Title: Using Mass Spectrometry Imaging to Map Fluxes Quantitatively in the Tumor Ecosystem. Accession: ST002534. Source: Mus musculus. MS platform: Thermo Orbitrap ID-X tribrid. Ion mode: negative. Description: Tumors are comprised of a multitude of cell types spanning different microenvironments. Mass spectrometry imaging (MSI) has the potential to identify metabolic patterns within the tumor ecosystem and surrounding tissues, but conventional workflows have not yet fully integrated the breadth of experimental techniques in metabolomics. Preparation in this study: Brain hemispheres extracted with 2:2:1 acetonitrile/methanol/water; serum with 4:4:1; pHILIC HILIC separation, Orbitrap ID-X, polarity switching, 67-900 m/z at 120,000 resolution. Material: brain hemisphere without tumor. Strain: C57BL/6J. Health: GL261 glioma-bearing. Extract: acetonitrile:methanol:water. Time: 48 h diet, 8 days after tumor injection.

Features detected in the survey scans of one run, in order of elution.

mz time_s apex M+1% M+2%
171.012 60 3.0e4 - -
169.087 60 2.6e4 - -
116.928 60 2.3e4 - -
151.076 60 1.8e4 - -
540.331 60 1.8e4 40 -
409.236 60 1.4e4 - -
436.283 60 1.3e4 - -
73.029 60 1.2e4 - -
75.962 60 1.1e4 - -
771.931 60 1.1e4 60 -
139.004 60 1.0e4 - -
139.076 60 9.0e3 - -
566.346 60 8.3e3 - -
270.812 60 8.2e3 - -
413.239 60 6.4e3 - -
136.040 61 2.5e4 - -
435.202 61 2.2e4 - -
95.980 61 1.9e4 - -
135.045 61 1.9e4 - -
301.139 61 1.9e4 - -
165.056 61 1.7e4 - -
96.977 61 1.6e4 - -
154.998 61 1.0e4 - -
172.098 61 8.5e3 - -
471.262 61 8.0e3 - -
138.020 61 7.9e3 - -
183.066 61 5.8e3 - -
209.046 63 3.0e4 - -
117.055 63 2.6e4 - -
161.082 63 2.5e4 - -
159.066 63 2.1e4 - -
128.035 63 2.1e4 - -
134.047 63 2.0e4 - -
171.066 63 1.6e4 - -
145.051 63 1.4e4 - -
151.040 63 1.3e4 - -
457.247 63 1.2e4 - -
187.061 63 1.2e4 - -
87.003 63 9.8e3 - -
227.093 63 9.6e3 - -
181.087 63 9.5e3 - -
157.051 63 9.3e3 - -
115.040 63 9.0e3 - -
221.046 63 8.3e3 - -
114.936 63 8.1e3 - -
87.009 63 8.0e3 - -
99.009 63 7.6e3 - -
179.035 63 7.1e3 - -
169.051 63 7.0e3 - -
125.061 63 5.9e3 - -
140.986 63 5.8e3 - -
142.051 63 4.6e3 - -
179.058 63 4.0e3 - -
148.040 63 3.1e3 - -
137.061 63 3.0e3 - -
125.900 65 2.9e4 - -
147.066 65 2.7e4 - -
131.035 65 1.9e4 - -
159.030 65 1.9e4 - -
173.045 65 1.8e4 - -
125.899 65 1.6e4 - -
130.931 65 1.5e4 - -
189.077 65 1.5e4 - -
143.035 65 1.5e4 - -
88.040 65 1.5e4 - -
125.024 65 1.4e4 - -
129.019 65 1.3e4 - -
75.008 65 1.1e4 - -
141.019 65 1.1e4 - -
161.045 65 1.0e4 - -
111.009 65 9.4e3 - -
181.051 65 9.4e3 - -
175.061 65 8.1e3 - -
155.002 65 8.0e3 - -
133.050 65 6.3e3 - -
132.929 65 5.2e3 - -
102.056 65 5.1e3 - -
79.957 65 4.0e3 - -
116.035 65 3.7e3 - -
78.959 67 2.9e4 - -
217.083 67 1.4e4 - -
212.835 67 1.0e4 - -
96.970 67 8.3e3 - -
169.098 67 8.1e3 - -
214.833 67 7.0e3 - -
89.941 67 5.5e3 - -
194.868 67 4.3e3 - -
116.934 67 4.2e3 - -
167.058 67 2.6e3 - -
187.072 68 9.8e3 - -
99.926 68 9.5e3 - -
804.580 68 8.6e3 45 22
188.045 68 5.4e3 - -
288.986 68 4.4e3 - -
100.986 68 3.9e3 - -
170.997 68 3.6e3 - -
143.915 68 3.4e3 - -
269.979 68 2.5e3 - -
168.050 68 2.5e3 - -
852.573 68 1.7e3 - -
119.035 68 1.6e3 - -
154.947 70 1.8e4 - -
172.958 70 1.6e4 - -
766.542 70 1.0e4 - -
270.976 70 9.3e3 - -
235.954 70 7.1e3 - -
121.040 70 5.7e3 - -
836.539 70 5.2e3 - -
187.039 70 3.2e3 - -
778.557 70 3.0e3 67 -
827.567 70 2.1e3 - -
245.043 70 2.0e3 - -
208.935 70 1.9e3 - -
256.086 70 1.9e3 - -
832.609 70 1.8e3 - -
765.526 70 1.7e3 - -
789.522 70 1.6e3 - -
173.957 70 1.6e3 - -
155.947 70 1.6e3 - -
819.555 70 1.6e3 - -
306.077 70 1.5e3 - -
762.511 72 9.5e3 - -
774.542 72 6.9e3 - -
843.562 72 5.4e3 - -
854.594 72 1.9e3 - -
751.543 72 1.8e3 - -
92.727 72 1.6e3 - -
95.980 74 2.0e4 - -
91.028 74 6.4e3 - -
849.599 74 2.8e3 - -
778.566 74 2.3e3 - -
91.040 74 1.6e3 - -
172.958 76 1.3e4 - -
790.539 76 1.3e4 - -
746.514 76 1.0e4 58 -
147.085 76 2.2e3 - -
136.040 76 2.1e3 - -
113.061 76 2.0e3 - -
742.541 76 1.7e3 - -
716.522 76 1.6e3 - -
194.906 78 2.2e4 - -
870.590 78 8.0e3 - -
885.554 78 6.1e3 50 -
77.970 78 5.9e3 - -
134.047 78 5.7e3 - -
868.573 78 4.4e3 46 -
195.906 78 3.4e3 - -
133.992 78 2.6e3 - -
726.546 78 2.5e3 - -
232.925 78 2.2e3 - -
834.591 78 2.1e3 - -
847.592 78 2.0e3 - -
74.025 78 1.8e3 - -
700.529 78 1.7e3 67 -
806.588 78 1.7e3 - -
832.516 78 1.5e3 - -
121.041 80 2.9e4 - -
129.019 80 2.7e4 - -
112.986 80 1.9e4 - -
842.559 80 1.2e4 - -
99.926 80 8.9e3 - -
100.986 80 2.6e3 - -
115.076 81 3.7e3 - -
83.014 81 1.9e3 - -
192.911 81 1.6e3 - -
108.996 83 3.1e4 - -
115.002 83 5.1e3 - -
272.884 83 3.3e3 - -
79.030 85 6.5e3 - -
109.041 85 4.6e3 - -
134.895 85 3.4e3 - -
773.535 85 2.7e3 - -
738.512 85 2.3e3 - -
869.571 85 1.7e3 - -
834.582 85 1.5e3 - -
151.040 87 7.4e3 - -
258.000 87 1.4e3 - -
95.980 89 2.3e4 - -
157.123 89 1.6e4 - -
71.014 89 7.2e3 - -
117.929 89 6.3e3 - -
763.515 89 4.3e3 - -
416.761 89 2.2e3 - -
154.087 89 1.7e3 - -
136.892 89 1.5e3 - -
89.044 89 1.4e3 - -
100.934 91 4.6e3 - -
91.030 91 3.6e3 - -
99.020 91 3.3e3 - -
130.931 91 3.3e3 - -
751.551 91 1.7e3 - -
241.218 91 1.4e3 - -
115.002 93 1.8e4 - -
130.944 93 8.2e3 - -
79.030 93 7.7e3 - -
143.108 93 4.1e3 - -
92.025 93 3.7e3 - -
871.595 93 3.0e3 51 -
894.580 93 2.3e3 - -
75.962 95 1.3e4 - -
